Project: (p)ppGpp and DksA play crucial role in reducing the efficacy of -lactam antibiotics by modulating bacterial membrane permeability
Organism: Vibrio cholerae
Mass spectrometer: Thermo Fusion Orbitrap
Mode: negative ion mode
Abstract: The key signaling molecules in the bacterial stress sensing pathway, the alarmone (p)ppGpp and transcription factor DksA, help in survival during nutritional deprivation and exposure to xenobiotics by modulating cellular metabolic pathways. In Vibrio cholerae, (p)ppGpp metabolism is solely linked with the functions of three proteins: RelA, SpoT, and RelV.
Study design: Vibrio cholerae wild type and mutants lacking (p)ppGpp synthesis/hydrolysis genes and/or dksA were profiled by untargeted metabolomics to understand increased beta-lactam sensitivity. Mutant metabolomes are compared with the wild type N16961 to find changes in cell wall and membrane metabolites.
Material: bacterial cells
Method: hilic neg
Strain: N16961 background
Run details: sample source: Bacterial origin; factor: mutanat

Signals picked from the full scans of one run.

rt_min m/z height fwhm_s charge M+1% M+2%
1.56 166.833 5.3e3 14 - - -
1.56 390.217 4.6e3 11 - - -
1.59 406.630 3.7e4 9 - - -
1.59 408.627 3.5e4 7 - - -
1.59 336.692 3.5e4 9 - - -
1.59 480.562 2.8e4 7 - - -
1.59 318.720 2.8e4 11 - - -
1.59 482.559 2.8e4 11 - - -
1.59 242.790 2.7e4 9 - - -
1.59 314.726 2.3e4 7 - - -
1.59 410.624 2.2e4 11 - - -
1.59 244.788 1.8e4 7 - - -
1.59 484.557 1.8e4 9 - - -
1.59 240.793 1.7e4 11 - - -
1.59 392.653 1.6e4 7 - - -
1.59 117.929 1.6e4 18 - - -
1.59 390.656 1.6e4 9 - - -
1.59 556.492 1.6e4 11 - - -
1.59 158.847 1.6e4 14 - - -
1.59 558.489 1.6e4 9 - - -
1.59 466.585 1.5e4 9 - - -
1.59 404.632 1.5e4 9 - - -
1.59 262.759 1.5e4 12 - - -
1.59 810.342 1.4e4 11 - - -
1.59 836.358 1.4e4 16 1 62 94
1.59 320.718 1.2e4 7 - - -
1.59 554.495 1.2e4 9 - - -
1.59 812.340 1.2e4 9 - - -
1.59 111.009 1.2e4 19 - - -
1.59 910.291 1.0e4 9 - - -
1.59 912.288 9.4e3 9 - - -
1.59 468.583 9.4e3 12 - - -
1.59 540.518 9.4e3 11 - - -
1.59 630.425 8.8e3 9 - - -
1.59 560.486 7.7e3 7 - - -
1.59 121.041 7.6e3 12 - - -
1.59 192.959 7.5e3 21 - - -
1.59 706.354 7.3e3 7 - - -
1.59 300.749 7.2e3 7 - - -
1.59 486.554 6.8e3 11 - - -
1.59 846.662 6.6e3 18 - - -
1.59 134.866 6.4e3 27 - - -
1.59 160.911 5.8e3 16 - - -
1.59 203.050 5.0e3 7 - - -
1.62 736.410 4.5e4 16 1 38 35
1.62 222.968 4.0e4 16 - - -
1.62 194.906 3.8e4 5 - - -
1.62 132.900 2.8e4 18 - - -
1.62 166.835 2.8e4 16 - - -
1.62 186.828 2.7e4 14 - - -
1.62 164.838 2.5e4 12 - - -
1.62 332.059 2.5e4 9 - - -
1.62 277.060 2.2e4 14 - - -
1.62 181.051 2.2e4 21 - - -
1.62 166.837 2.1e4 11 - - -
1.62 170.997 2.0e4 11 - - -
1.62 241.120 1.9e4 21 - - -
1.62 166.860 1.4e4 12 - - -
1.62 100.933 1.2e4 11 - - -
1.62 94.981 1.2e4 18 - - -
1.62 168.832 1.1e4 9 - - -
1.62 221.971 1.0e4 11 - - -
1.62 645.451 1.0e4 25 - - -
1.62 227.104 9.8e3 12 - - -
1.62 334.056 9.6e3 12 - - -
1.62 144.923 9.4e3 12 - - -
1.62 182.046 8.9e3 14 - - -
1.62 173.004 8.3e3 19 - - -
1.62 130.087 8.0e3 34 - - -
1.62 882.639 7.8e3 9 - - -
1.62 279.057 7.8e3 11 - - -
1.62 163.839 7.7e3 14 - - -
1.62 159.030 7.6e3 12 - - -
1.62 790.457 7.3e3 7 - - -
1.62 108.021 6.9e3 23 - - -
1.62 157.014 6.6e3 12 - - -
1.62 720.436 5.8e3 16 - - -
1.62 748.522 5.7e3 12 - - -
1.62 215.129 5.1e3 9 - - -
1.62 194.028 5.1e3 7 - - -
1.65 345.061 3.9e4 14 - - -
1.65 99.009 3.8e4 28 - - -
1.65 208.935 3.2e4 9 - - -
1.65 115.921 2.6e4 18 - - -
1.65 166.984 2.4e4 18 - - -
1.65 137.892 2.3e4 16 - - -
1.65 202.960 1.6e4 12 - - -
1.65 168.858 1.4e4 12 - - -
1.65 347.058 1.3e4 12 - - -
1.65 135.971 1.3e4 25 - - -
1.65 161.842 1.2e4 18 - - -
1.65 159.845 8.1e3 7 - - -
1.65 746.452 6.7e3 12 - - -
1.65 372.989 5.5e3 12 - - -
1.65 331.150 5.0e3 16 - - -
1.68 112.897 4.1e4 39 - - -
1.68 312.172 1.0e4 19 - - -
1.68 91.030 8.1e3 25 - - -
1.68 178.843 7.0e3 11 - - -
1.68 136.997 5.6e3 18 - - -
1.68 197.013 5.3e3 11 - - -
1.68 110.036 4.4e3 21 - - -
1.70 158.939 4.0e4 34 - - -
1.70 392.330 8.6e3 7 - - -
1.73 364.299 2.0e4 11 - - -
1.73 112.017 7.0e3 11 - - -
1.73 338.265 6.2e3 9 - - -
1.76 166.051 4.1e4 16 - - -
1.76 182.023 2.4e4 16 - - -
1.76 146.997 1.4e4 14 - - -
1.76 950.244 1.2e4 18 - - -
1.76 202.028 7.3e3 9 - - -
1.76 132.886 6.7e3 11 - - -
1.76 177.040 6.5e3 18 - - -
1.79 137.036 2.9e4 25 - - -
1.79 336.268 1.8e4 11 - - -
1.79 846.315 1.2e4 27 - - -
1.79 148.864 6.9e3 12 - - -
1.82 214.908 1.3e4 30 - - -
1.85 216.906 1.8e4 30 - - -
1.85 161.905 1.5e4 30 - - -
1.85 362.247 1.2e4 7 - - -
1.85 505.301 8.1e3 27 - - -
1.85 604.997 7.7e3 18 - - -
1.88 838.257 1.4e4 14 2 75 -
1.88 700.312 1.2e4 28 - - -
1.88 781.675 1.1e4 14 - - -
1.88 694.335 1.0e4 16 - - -
1.88 596.496 8.7e3 12 - - -
1.91 480.657 2.0e4 14 - - -
1.91 942.017 1.8e4 18 2 103 -
1.91 947.009 1.6e4 20 1 89 -
1.91 491.488 1.5e4 18 - - -
1.91 840.503 1.5e4 18 - - -
1.91 841.242 1.5e4 25 2 75 -
1.91 804.002 1.4e4 18 - - -
1.91 384.483 1.2e4 21 - - -
1.91 554.657 1.1e4 20 - - -
1.91 339.948 1.1e4 25 - - -
1.91 878.258 1.0e4 18 - - -
1.91 733.331 8.8e3 16 - - -
1.91 586.664 8.7e3 16 - - -
1.91 683.977 7.9e3 23 - - -
1.94 980.680 3.9e4 14 - - -
1.94 106.923 3.5e4 20 - - -
1.94 659.998 2.7e4 18 - - -
1.94 355.985 2.7e4 18 - - -
1.94 872.676 2.4e4 16 - - -
1.94 496.994 2.2e4 16 - - -
1.94 874.008 2.2e4 18 - - -
1.94 834.678 2.1e4 18 3 107 -
1.94 481.989 2.1e4 14 - - -
1.94 874.674 2.1e4 16 - - -
1.94 246.982 1.9e4 20 - - -
1.94 834.013 1.9e4 16 - - -
1.94 489.491 1.8e4 14 - - -
1.94 91.967 1.7e4 20 - - -
1.94 844.983 1.7e4 27 - - -
1.94 875.339 1.7e4 14 - - -
1.94 784.005 1.5e4 18 3 179 -
1.94 501.653 1.4e4 12 - - -
1.94 358.980 1.4e4 18 - - -
1.94 588.661 1.4e4 14 - - -
1.94 800.674 1.4e4 18 - - -
1.94 747.671 1.4e4 14 - - -
1.94 428.320 1.3e4 18 - - -
1.94 732.666 1.3e4 12 - - -
1.94 728.006 1.3e4 14 - - -
1.94 927.677 1.2e4 20 - - -
1.94 461.658 1.2e4 14 - - -
1.94 876.005 1.2e4 20 - - -
1.94 926.345 1.2e4 21 - - -
1.94 570.993 1.1e4 16 - - -
1.94 840.338 9.9e3 14 - - -
1.94 695.666 9.6e3 21 - - -
1.94 438.485 9.5e3 14 - - -
1.94 840.247 9.3e3 20 - - -
1.94 353.988 8.6e3 9 - - -
1.94 836.343 8.3e3 12 - - -
1.94 506.633 7.6e3 16 - - -
1.97 301.983 4.5e4 20 - - -
1.97 498.325 4.0e4 16 - - -
1.97 497.660 3.3e4 18 - - -
1.97 659.332 3.0e4 14 - - -
1.97 766.004 2.6e4 18 - - -
1.97 802.006 2.6e4 14 - - -
1.97 677.665 2.5e4 18 - - -
1.97 552.660 2.5e4 14 - - -
1.97 660.663 2.4e4 18 - - -
1.97 676.334 2.3e4 20 - - -
1.97 640.998 2.2e4 14 - - -
1.97 461.991 2.2e4 16 3 70 -
1.97 463.655 2.2e4 11 3 122 -
1.97 641.664 2.1e4 14 - - -
1.97 977.352 2.1e4 20 - - -
1.97 838.340 1.9e4 18 - - -
1.97 678.331 1.9e4 18 - - -
1.97 516.658 1.9e4 16 3 76 -
1.97 982.677 1.8e4 20 - - -
1.97 843.652 1.8e4 27 - - -
1.97 843.239 1.7e4 12 2 90 -
1.97 488.493 1.7e4 16 - - -
1.97 837.257 1.6e4 20 2 97 -
1.97 890.510 1.5e4 16 2 83 -
1.97 482.655 1.4e4 21 - - -
1.97 949.744 1.4e4 25 - - -
1.97 163.902 1.4e4 30 - - -
1.97 701.644 1.3e4 28 - - -
1.97 876.761 1.3e4 11 2 90 -
1.97 943.348 1.2e4 7 - - -
1.97 846.980 1.2e4 25 - - -
1.97 623.330 1.2e4 12 - - -
1.97 748.336 1.1e4 12 - - -
1.97 800.009 1.1e4 18 - - -
1.97 587.995 1.1e4 21 - - -
1.97 821.005 1.1e4 18 - - -
1.97 218.903 1.1e4 27 - - -
1.97 518.656 1.1e4 14 3 76 -
1.97 116.004 1.0e4 34 - - -
1.97 514.995 1.0e4 12 3 145 -
1.97 889.512 9.2e3 7 - - -
1.97 986.991 9.1e3 23 - - -
1.97 487.494 8.5e3 14 - - -
1.97 474.453 7.4e3 16 - - -
1.97 847.646 7.3e3 16 - - -
2.00 365.247 4.4e4 11 - - -
2.00 499.657 4.0e4 18 - - -
2.00 127.943 4.0e4 21 - - -
2.00 693.336 3.9e4 16 - - -
2.00 303.980 3.9e4 18 - - -
2.00 460.993 3.8e4 18 - - -
2.00 498.991 3.8e4 18 - - -
2.00 354.986 3.8e4 14 - - -
2.00 330.481 3.8e4 16 - - -
2.00 328.484 3.7e4 18 - - -
2.00 356.983 3.6e4 18 - - -
2.00 980.014 3.5e4 18 1 27 63
2.00 248.979 3.3e4 20 - - -
2.00 979.349 3.3e4 18 - - -
2.00 500.322 3.3e4 16 - - -
2.00 393.278 3.2e4 12 - - -
2.00 692.670 3.1e4 16 - - -
2.00 218.941 2.8e4 23 - - -
2.00 481.323 2.7e4 20 - - -
2.00 783.672 2.7e4 18 - - -
2.00 302.981 2.7e4 18 - - -
2.00 835.510 2.5e4 14 - - -
2.00 730.003 2.3e4 18 1 47 76
2.00 844.317 2.3e4 14 - - -
2.00 978.017 2.2e4 16 - - -
2.00 765.338 2.2e4 14 - - -
2.00 250.977 2.1e4 16 - - -
2.00 553.326 2.1e4 16 - - -
2.00 551.328 2.1e4 14 - - -
2.00 408.988 2.0e4 16 - - -
2.00 730.669 2.0e4 16 - - -
2.00 199.970 2.0e4 20 - - -
2.00 661.329 1.9e4 20 - - -
2.00 445.322 1.8e4 18 - - -
2.00 692.005 1.8e4 16 - - -
2.00 357.982 1.8e4 20 - - -
2.00 678.997 1.7e4 16 - - -
2.00 983.343 1.7e4 14 - - -
2.00 299.986 1.7e4 16 - - -
2.00 553.991 1.7e4 20 - - -
2.00 657.335 1.7e4 14 - - -
2.00 551.994 1.7e4 20 - - -
2.00 444.656 1.6e4 18 - - -
2.00 383.485 1.6e4 16 - - -
2.00 697.996 1.6e4 18 - - -
2.00 550.662 1.6e4 16 - - -
2.00 842.986 1.6e4 25 - - -
2.00 731.334 1.6e4 20 - - -
2.00 729.337 1.5e4 16 - - -
2.00 803.337 1.5e4 18 - - -
2.00 768.667 1.5e4 20 - - -
2.00 466.984 1.4e4 18 - - -
2.00 819.007 1.4e4 18 - - -
2.00 702.975 1.4e4 25 - - -
2.00 764.007 1.4e4 18 - - -
2.00 642.996 1.4e4 16 - - -
2.00 984.009 1.4e4 9 - - -
2.00 381.488 1.3e4 14 - - -
2.00 110.917 1.3e4 18 - - -
2.00 446.653 1.3e4 18 - - -
2.00 698.661 1.3e4 12 - - -
2.00 434.491 1.3e4 14 - - -
2.00 944.679 1.2e4 14 3 263 -
2.00 947.508 1.2e4 12 - - -
2.00 492.487 1.2e4 21 - - -
2.00 928.341 1.1e4 21 - - -
2.00 604.331 1.1e4 11 - - -
2.00 513.996 1.1e4 14 - - -
2.00 622.000 1.1e4 14 - - -
2.00 819.673 1.1e4 14 - - -
2.00 496.328 1.0e4 18 - - -
2.00 274.483 1.0e4 14 - - -
2.00 428.985 1.0e4 14 - - -
2.00 781.009 1.0e4 12 - - -
2.00 988.323 9.7e3 9 - - -
2.00 674.337 8.8e3 16 - - -
2.00 944.263 8.8e3 20 - - -
2.00 252.974 8.6e3 11 - - -
2.00 842.320 8.5e3 21 - - -
2.03 835.344 4.2e4 16 - - -
2.03 108.920 3.8e4 20 - - -
2.03 696.664 3.8e4 20 - - -
2.03 82.972 3.5e4 16 - - -
2.03 945.511 3.5e4 14 2 98 -
2.03 515.993 3.4e4 16 1 42 91
2.03 697.330 3.2e4 16 - - -
2.03 839.504 3.2e4 18 - - -
2.03 407.989 3.2e4 20 - - -
2.03 785.669 3.1e4 16 - - -
2.03 767.336 3.0e4 12 - - -
2.03 981.346 3.0e4 18 - - -
2.03 785.003 3.0e4 18 1 37 57
2.03 783.006 3.0e4 16 - - -
2.03 96.987 2.9e4 18 - - -
2.03 873.342 2.9e4 14 - - -
2.03 677.000 2.9e4 16 - - -
2.03 658.001 2.9e4 16 - - -
2.03 840.669 2.8e4 9 - - -
2.03 978.683 2.7e4 18 - - -
2.03 331.480 2.6e4 18 - - -
2.03 658.666 2.6e4 16 - - -
2.03 436.488 2.5e4 16 - - -
2.03 675.003 2.3e4 16 - - -
2.03 766.670 2.3e4 18 - - -
2.03 490.490 2.2e4 18 - - -
2.03 802.671 2.1e4 18 - - -
2.03 220.938 2.1e4 21 - - -
2.03 435.489 2.0e4 18 - - -
2.03 801.339 2.0e4 14 - - -
2.03 500.988 2.0e4 14 - - -
2.03 479.992 2.0e4 16 - - -
2.03 872.011 2.0e4 16 - - -
2.03 382.486 1.9e4 16 - - -
2.03 768.001 1.9e4 16 - - -
2.03 327.486 1.9e4 16 - - -
2.03 437.487 1.8e4 20 - - -
2.03 927.011 1.8e4 21 - - -
2.03 786.334 1.8e4 16 - - -
2.03 841.335 1.8e4 14 - - -
2.03 675.668 1.7e4 16 - - -
2.03 782.340 1.7e4 16 - - -
2.03 640.333 1.7e4 14 - - -
2.03 930.263 1.6e4 9 2 93 -
2.03 764.673 1.5e4 20 - - -
2.03 443.990 1.5e4 16 - - -
2.03 642.330 1.5e4 20 - - -
2.03 842.001 1.4e4 16 - - -
2.03 605.663 1.4e4 18 - - -
2.03 925.680 1.4e4 20 - - -
2.03 728.672 1.4e4 14 - - -
2.03 275.481 1.3e4 16 - - -
2.03 479.326 1.3e4 14 - - -
2.03 639.667 1.3e4 16 - - -
2.03 332.479 1.3e4 14 - - -
2.03 427.654 1.3e4 18 - - -
2.03 643.661 1.3e4 14 - - -
2.03 589.327 1.2e4 16 - - -
2.03 679.663 1.2e4 18 - - -
2.03 426.989 1.2e4 18 - - -
2.03 587.329 1.2e4 12 - - -
2.03 305.977 1.2e4 23 - - -
2.03 820.339 1.1e4 20 - - -
2.03 661.994 1.1e4 12 - - -
2.03 300.984 1.0e4 16 - - -
2.03 893.006 1.0e4 21 - - -
2.03 892.008 1.0e4 16 - - -
2.03 505.968 9.5e3 23 - - -
2.03 277.478 9.2e3 12 - - -
2.03 870.680 8.9e3 7 - - -
2.03 340.946 8.4e3 12 - - -
2.03 976.685 8.1e3 12 - - -
2.03 352.989 7.6e3 16 - - -
2.03 817.676 7.5e3 12 - - -
2.03 666.975 6.6e3 28 - - -
2.03 178.842 6.1e3 9 - - -
2.06 747.520 1.8e4 14 - - -
2.06 836.260 1.3e4 14 - - -
2.06 700.978 1.2e4 25 - - -
2.06 276.480 1.2e4 18 - - -
2.06 606.329 1.2e4 18 - - -
2.06 483.320 9.2e3 18 - - -
2.06 986.326 9.0e3 12 - - -
2.06 114.894 7.8e3 34 - - -
2.09 702.310 1.3e4 27 - - -
2.09 173.082 1.2e4 18 - - -
2.09 158.082 1.0e4 37 - - -
2.09 190.037 9.4e3 12 - - -
2.09 137.024 9.4e3 35 - - -
2.09 181.014 7.0e3 11 - - -
2.12 115.040 4.3e4 21 - - -
2.12 297.153 3.6e4 30 - - -
2.12 420.251 3.0e4 5 - - -
2.12 473.218 2.9e4 11 - - -
2.12 144.870 2.8e4 11 - - -
2.12 146.867 2.4e4 35 - - -
